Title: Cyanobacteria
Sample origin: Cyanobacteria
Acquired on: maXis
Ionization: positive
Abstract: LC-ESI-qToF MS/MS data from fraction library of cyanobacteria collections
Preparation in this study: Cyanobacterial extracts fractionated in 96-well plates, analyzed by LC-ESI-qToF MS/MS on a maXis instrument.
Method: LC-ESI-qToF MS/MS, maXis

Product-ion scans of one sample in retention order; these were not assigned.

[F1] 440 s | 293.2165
100.111[279] 119.092[202] 123.078[198] 129.096[234] 140.105[211] 142.121[238] 143.069[211] 145.101[243] 147.126[202] 148.978[171] 149.025[400] 158.110[229] 158.962[193] 160.012[189] 160.135[999] 161.134[198] 184.115[175] 187.156[211] 210.136[207] 211.063[175] 211.913[166] 245.123[211] 259.112[157] 263.977[166] 268.033[221] 273.164[171] 273.233[189] 274.224[157] 275.272[207] 277.134[184] 282.264[229] 291.185[144] 291.240[175] 291.269[189]

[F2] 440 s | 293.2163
89.939[245] 111.077[245] 123.118[438] 125.115[286] 140.111[409] 142.128[257] 147.113[275] 149.022[257] 160.131[999] 160.171[286] 167.141[257] 181.117[257] 183.021[292] 199.163[257] 207.127[263] 224.991[286] 225.149[257] 231.165[257] 233.194[298] 243.208[339] 245.107[263] 251.204[391] 257.257[263] 258.280[269] 266.803[362] 267.749[327] 270.154[251] 271.247[263] 273.218[532] 275.220[409] 275.272[280] 277.081[251] 280.116[263] 291.157[438] 291.187[280] 291.219[450]

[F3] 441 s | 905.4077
215.125[46] 270.191[45] 295.169[50] 297.200[51] 315.171[44] 316.170[51] 334.102[45] 399.225[45] 421.199[56] 422.175[81] 426.189[89] 428.288[53] 434.241[49] 439.190[176] 441.211[75] 442.208[47] 453.163[255] 454.158[119] 455.163[44] 457.195[205] 458.194[72] 471.164[129] 471.171[119] 472.182[75] 473.178[52] 475.263[55] 489.181[999] 489.267[79] 490.181[263] 491.186[191] 492.187[65] 492.916[59] 518.341[60] 521.167[45] 527.338[48] 632.389[52]

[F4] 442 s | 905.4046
192.016[35] 214.113[43] 253.149[38] 361.239[33] 367.238[47] 372.123[40] 394.219[49] 409.216[36] 421.171[40] 426.196[80] 427.202[42] 439.197[100] 440.212[39] 441.196[43] 453.163[305] 454.168[78] 455.158[53] 455.193[51] 457.196[281] 458.205[104] 459.191[67] 470.962[35] 471.173[561] 472.180[126] 473.172[105] 483.172[45] 489.184[999] 490.186[310] 491.186[91] 492.177[56] 521.155[68] 522.166[69] 902.405[38] 903.437[48] 903.563[36] 903.610[44]

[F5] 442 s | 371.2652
117.053[415] 119.081[315] 124.990[323] 142.005[300] 183.126[346] 197.136[315] 201.147[346] 202.091[492] 207.136[392] 225.092[300] 233.135[438] 235.126[346] 240.042[438] 243.221[346] 256.124[338] 263.160[292] 266.124[307] 271.139[615] 293.214[307] 303.139[331] 304.271[315] 305.155[307] 307.264[400] 311.228[384] 312.676[315] 327.190[323] 328.181[354] 329.172[430] 329.255[315] 334.168[569] 340.162[300] 351.158[338] 360.212[384] 368.424[369] 369.219[999] 369.304[369]

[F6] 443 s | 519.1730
133.102[300] 140.039[253] 159.082[329] 205.114[335] 209.030[264] 213.079[276] 214.118[764] 234.130[311] 248.146[423] 261.134[264] 271.123[264] 278.104[382] 297.131[270] 299.113[264] 311.242[323] 353.193[253] 365.342[259] 369.205[294] 373.667[353] 380.136[276] 384.142[329] 393.199[482] 405.270[294] 406.256[306] 407.212[999] 413.267[294] 417.232[276] 434.706[276] 439.173[270] 459.356[264] 461.213[282] 471.282[282] 477.212[264] 480.349[282] 492.713[347] 517.375[441]

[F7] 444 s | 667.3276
109.106[549] 119.085[458] 151.044[404] 224.108[397] 249.151[458] 281.159[404] 301.140[404] 319.226[534] 348.212[427] 420.309[374] 436.225[381] 437.248[435] 478.184[412] 519.165[649] 535.207[435] 549.232[526] 564.270[450] 565.247[381] 565.294[435] 575.262[450] 577.286[496] 579.252[519] 580.265[496] 593.266[999] 595.281[534] 596.327[412] 604.253[511] 609.261[534] 622.281[420] 638.302[855] 638.744[481] 649.300[473] 649.311[664] 650.287[389] 651.275[534] 652.283[733]

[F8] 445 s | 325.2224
104.998[435] 109.094[298] 143.974[363] 147.114[314] 148.122[451] 163.160[282] 178.128[371] 186.237[411] 189.129[298] 195.182[330] 197.096[379] 224.078[330] 235.172[363] 239.145[338] 255.169[354] 275.150[330] 275.282[483] 285.277[314] 286.311[217] 307.257[395] 307.288[306] 308.262[652] 323.132[387] 323.257[999] 323.303[298]

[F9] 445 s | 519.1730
117.072[400] 121.103[380] 166.068[290] 174.031[348] 188.108[374] 214.122[297] 221.146[367] 237.134[335] 246.086[322] 248.141[522] 273.220[355] 278.103[309] 305.143[309] 329.240[303] 347.213[367] 351.218[303] 355.166[309] 356.125[303] 375.257[355] 386.246[284] 393.197[284] 393.292[297] 405.220[322] 406.873[309] 407.206[612] 408.209[542] 409.341[284] 435.203[316] 451.191[999] 459.343[297] 472.158[290] 477.209[432] 478.212[432] 479.401[380] 488.737[335] 516.381[309]

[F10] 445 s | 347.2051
96.056[246] 101.025[300] 142.083[229] 146.092[240] 147.070[278] 147.119[388] 163.109[306] 164.117[251] 165.102[246] 175.075[213] 180.147[218] 200.155[262] 201.113[311] 203.042[322] 203.147[246] 205.137[278] 209.131[262] 229.197[273] 230.002[257] 230.159[229] 234.117[229] 245.226[251] 263.143[240] 267.209[235] 271.165[273] 279.111[229] 285.217[240] 286.329[218] 300.215[257] 301.240[218] 309.201[218] 312.250[229] 327.227[371] 329.242[213] 345.156[355] 345.236[999]

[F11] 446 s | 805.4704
114.042[230] 137.098[246] 140.107[180] 152.070[187] 165.064[180] 174.089[195] 179.091[199] 180.125[238] 224.057[199] 230.131[195] 237.079[199] 248.141[211] 248.200[191] 253.108[199] 263.154[445] 265.157[211] 278.103[999] 293.177[199] 341.080[191] 347.194[421] 348.199[308] 382.245[183] 385.230[491] 386.236[257] 391.236[180] 417.202[507] 418.204[254] 425.201[180] 431.253[203] 434.214[207] 440.264[180] 455.182[183] 457.188[180] 527.178[187] 642.817[215] 785.385[195]

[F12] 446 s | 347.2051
101.024[370] 107.050[349] 121.067[315] 132.090[328] 133.095[294] 145.111[349] 149.097[363] 161.129[342] 181.112[281] 187.159[260] 189.093[274] 189.162[267] 190.912[260] 197.141[322] 203.181[308] 209.148[267] 212.087[274] 217.158[315] 235.193[274] 239.142[274] 245.061[274] 255.223[253] 260.167[253] 261.178[253] 267.229[335] 270.121[267] 286.175[260] 286.323[322] 305.258[294] 306.062[397] 313.249[281] 324.177[363] 329.254[520] 344.188[274] 345.160[315] 345.239[999]

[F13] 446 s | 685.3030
278.102[621] 280.099[162] 295.130[168] 297.120[214] 385.238[301] 417.199[336] 439.209[282] 440.217[366] 451.218[150] 468.251[177] 469.186[237] 483.198[363] 484.216[183] 510.194[276] 510.229[314] 511.181[183] 521.220[696] 522.217[391] 539.268[411] 540.267[349] 555.223[158] 567.261[631] 568.260[336] 577.244[187] 584.258[999] 585.266[262] 586.250[150] 586.311[175] 593.237[731] 594.247[297] 595.259[168] 611.247[226] 639.307[150] 667.276[578] 668.277[318] 683.380[193]

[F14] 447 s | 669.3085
187.104[172] 285.221[141] 347.192[666] 348.204[252] 365.155[143] 371.166[135] 371.214[141] 440.214[214] 492.210[121] 494.201[131] 503.196[129] 505.210[155] 518.194[133] 521.205[216] 522.212[131] 533.221[137] 535.223[172] 540.263[119] 561.240[127] 567.266[192] 568.267[184] 577.242[999] 578.249[751] 579.254[196] 580.242[129] 596.275[168] 597.275[226] 605.236[234] 623.234[275] 649.409[180] 651.273[311] 652.279[119] 658.293[121] 666.389[127] 667.311[256] 667.391[206]

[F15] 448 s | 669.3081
131.054[100] 145.104[107] 341.171[112] 344.207[98] 347.194[865] 348.199[181] 365.183[137] 369.240[98] 371.175[166] 477.183[175] 478.198[132] 491.205[98] 503.208[137] 505.201[112] 517.192[139] 521.216[154] 522.207[131] 523.226[120] 533.229[117] 535.219[98] 549.228[327] 561.245[137] 567.258[261] 568.258[102] 577.245[999] 578.246[241] 579.260[203] 594.256[131] 596.256[98] 605.245[332] 606.245[146] 649.430[125] 651.282[300] 652.278[100] 652.316[115] 666.390[176]

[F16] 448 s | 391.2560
108.084[400] 146.119[455] 149.025[644] 150.026[555] 175.120[500] 179.065[666] 211.124[388] 221.149[488] 225.161[422] 235.135[444] 235.960[411] 241.088[433] 244.187[511] 248.144[422] 251.168[533] 262.172[788] 263.170[400] 267.164[544] 275.193[466] 278.102[999] 289.087[521] 293.177[388] 303.225[444] 307.160[400] 323.216[500] 347.233[444] 354.125[533] 355.305[610] 361.292[477] 373.191[388] 389.118[422] 389.219[488] 389.264[854]

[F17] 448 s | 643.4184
53.983[54] 105.071[56] 108.057[69] 110.104[62] 117.070[59] 151.049[64] 164.077[59] 190.096[57] 194.114[73] 230.032[57] 244.112[57] 298.182[60] 299.158[58] 319.225[156] 320.217[57] 338.133[58] 341.178[999] 341.720[56] 342.182[381] 344.203[60] 347.197[57] 348.283[60] 354.203[58] 355.215[56] 359.188[87] 371.210[56] 372.195[60] 417.187[58] 421.228[56] 429.248[68] 468.126[69] 468.199[64] 587.230[60] 588.262[63] 639.770[58] 640.445[86]

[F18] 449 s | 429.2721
125.026[89] 132.090[89] 138.006[106] 157.027[86] 178.068[93] 184.035[106] 184.118[92] 206.099[144] 208.131[95] 209.085[84] 216.108[96] 246.089[113] 248.099[92] 248.141[127] 264.106[119] 265.114[214] 266.112[101] 269.191[86] 270.157[119] 278.076[101] 278.095[193] 281.116[92] 312.102[118] 358.155[151] 358.653[179] 385.237[86] 388.871[89] 414.312[92] 418.193[144] 419.188[92] 419.216[204] 420.220[124] 427.195[147] 427.324[174] 427.697[204] 429.267[999]

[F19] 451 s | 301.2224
123.113[492] 131.088[643] 133.114[739] 135.118[821] 144.094[602] 147.115[793] 148.134[506] 155.956[588] 158.098[533] 159.120[520] 161.099[615] 166.163[615] 167.103[780] 175.081[807] 175.151[561] 183.118[999] 189.176[629] 193.120[574] 197.133[725] 205.157[602] 217.197[698] 219.051[602] 219.213[588] 223.178[985] 227.091[506] 233.153[561] 235.093[547] 240.178[629] 240.234[506] 241.079[615] 243.178[629] 257.214[629] 261.221[574] 265.145[629] 285.170[520] 286.226[547]

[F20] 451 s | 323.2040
109.067[306] 117.064[223] 151.150[170] 156.148[306] 165.157[206] 166.050[223] 181.118[223] 202.117[306] 205.200[247] 210.148[253] 219.172[259] 236.107[235] 241.116[247] 247.102[212] 254.157[253] 282.118[288] 291.171[288] 293.181[259] 299.131[223] 300.088[206] 303.240[206] 307.254[206] 307.277[470] 308.284[212] 317.181[212] 321.157[329] 321.190[235] 321.241[999] 321.297[282]

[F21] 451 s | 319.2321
109.094[415] 133.103[481] 155.088[509] 157.062[424] 184.129[424] 187.151[405] 189.056[509] 191.146[396] 201.128[462] 203.057[368] 205.154[368] 219.107[358] 224.741[443] 226.181[452] 250.183[358] 253.104[688] 271.133[339] 276.191[481] 279.235[377] 295.228[424] 301.222[330] 303.247[424] 316.282[349] 317.125[368] 317.179[999] 317.246[396]

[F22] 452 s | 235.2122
82.879[71] 95.088[75] 96.091[60] 103.051[62] 105.070[112] 107.086[66] 109.099[227] 113.098[88] 119.088[181] 121.099[65] 121.115[72] 133.100[136] 135.114[115] 137.139[91] 138.136[77] 139.149[65] 141.134[68] 147.121[205] 149.135[252] 151.113[80] 151.149[279] 153.122[127] 161.132[87] 163.150[136] 165.162[82] 175.149[62] 179.142[87] 189.162[255] 191.184[115] 202.162[82] 207.214[66] 215.146[63] 217.195[999] 218.197[228] 227.097[68] 233.117[90]

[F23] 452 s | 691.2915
173.057[139] 278.102[287] 342.688[150] 353.216[346] 365.176[220] 417.208[178] 418.212[135] 529.213[141] 539.174[176] 555.248[131] 557.215[205] 558.252[146] 560.232[150] 576.279[152] 585.210[150] 590.233[150] 599.211[228] 601.253[259] 602.248[255] 617.237[999] 618.241[433] 619.255[374] 620.232[144] 627.232[196] 628.232[131] 630.201[148] 645.225[485] 646.241[289] 647.229[152] 647.292[141] 648.287[165] 656.408[137] 661.265[181] 673.258[357] 689.288[429] 689.421[170]

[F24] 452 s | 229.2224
89.060[202] 95.086[286] 96.087[189] 103.075[852] 109.104[239] 111.120[197] 112.100[202] 116.085[189] 117.092[999] 118.095[210] 121.104[181] 123.117[193] 125.137[235] 130.095[302] 131.110[206] 135.120[193] 139.108[336] 139.144[227] 140.120[218] 142.069[181] 144.109[210] 145.124[587] 149.129[311] 151.148[273] 160.098[197] 167.059[181] 167.140[403] 171.087[202] 171.123[185] 181.161[235] 186.953[181] 192.176[210] 205.183[181] 209.099[202] 211.211[189] 223.112[210]

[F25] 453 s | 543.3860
126.129[80] 130.154[74] 158.075[96] 193.070[84] 197.063[79] 200.068[85] 208.186[76] 211.205[104] 217.064[77] 229.990[74] 231.081[82] 235.214[109] 273.179[999] 274.183[396] 275.182[125] 278.115[79] 283.163[123] 287.108[85] 291.162[301] 295.153[76] 297.184[472] 301.175[80] 303.156[79] 309.171[412] 310.182[125] 313.161[122] 315.175[77] 317.179[101] 327.184[92] 336.226[84] 506.167[82] 519.403[126] 529.352[93] 533.764[84] 535.687[79] 541.362[166]

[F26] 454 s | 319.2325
93.071[594] 98.898[526] 129.073[756] 133.100[553] 135.113[607] 149.123[513] 163.112[743] 170.122[500] 173.096[594] 199.076[675] 207.145[553] 214.056[513] 221.193[486] 231.147[702] 234.157[500] 238.116[500] 239.105[500] 257.114[513] 263.195[553] 267.098[540] 273.179[580] 274.183[796] 275.025[526] 275.199[594] 276.114[662] 276.203[999] 277.220[553] 277.992[472] 278.211[580] 278.244[526] 279.157[526] 280.229[486] 297.289[756] 299.771[472] 317.182[567] 317.238[567]

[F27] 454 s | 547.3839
102.947[40] 127.995[35] 136.112[36] 167.035[33] 181.163[36] 201.986[36] 202.079[40] 207.102[32] 211.203[33] 273.177[185] 274.183[61] 283.129[56] 297.179[999] 297.244[33] 298.182[355] 299.156[44] 299.184[65] 300.219[33] 309.171[33] 316.175[79] 317.179[115] 318.177[47] 322.656[35] 323.193[349] 334.237[41] 335.188[100] 409.158[35] 411.202[35] 457.248[45] 463.407[33] 481.353[38] 495.232[34] 530.220[33] 531.302[43] 533.276[35] 545.348[66]

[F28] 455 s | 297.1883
97.102[534] 111.074[523] 121.104[546] 124.093[442] 126.160[407] 133.088[476] 143.081[488] 159.080[442] 160.138[523] 195.065[581] 195.096[476] 225.947[627] 236.207[511] 239.277[476] 259.282[453] 261.063[534] 275.206[476] 279.181[732] 295.077[465] 295.117[383] 295.220[442] 295.230[302] 295.242[999]

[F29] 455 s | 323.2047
117.066[480] 121.042[545] 123.103[727] 137.130[662] 144.077[519] 147.119[714] 165.033[493] 183.018[830] 198.994[454] 261.114[532] 267.160[454] 275.194[428] 285.174[519] 286.168[636] 295.190[493] 301.143[817] 303.187[506] 303.312[610] 304.067[506] 306.135[571] 319.157[636] 319.238[558] 320.152[558] 321.127[999] 321.164[636] 321.233[856]

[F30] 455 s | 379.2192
121.061[73] 150.119[68] 155.038[76] 176.045[75] 176.108[69] 183.139[73] 191.129[69] 194.125[95] 203.087[68] 208.251[69] 209.134[103] 210.121[69] 223.156[75] 234.129[79] 235.129[222] 236.133[98] 239.163[82] 257.200[72] 283.197[69] 285.173[79] 291.189[76] 297.231[72] 299.110[75] 307.186[76] 309.202[999] 310.204[307] 323.194[90] 338.172[78] 339.231[69] 348.661[79] 359.186[79] 364.266[73] 365.334[76] 376.277[170] 377.181[91] 377.253[157]
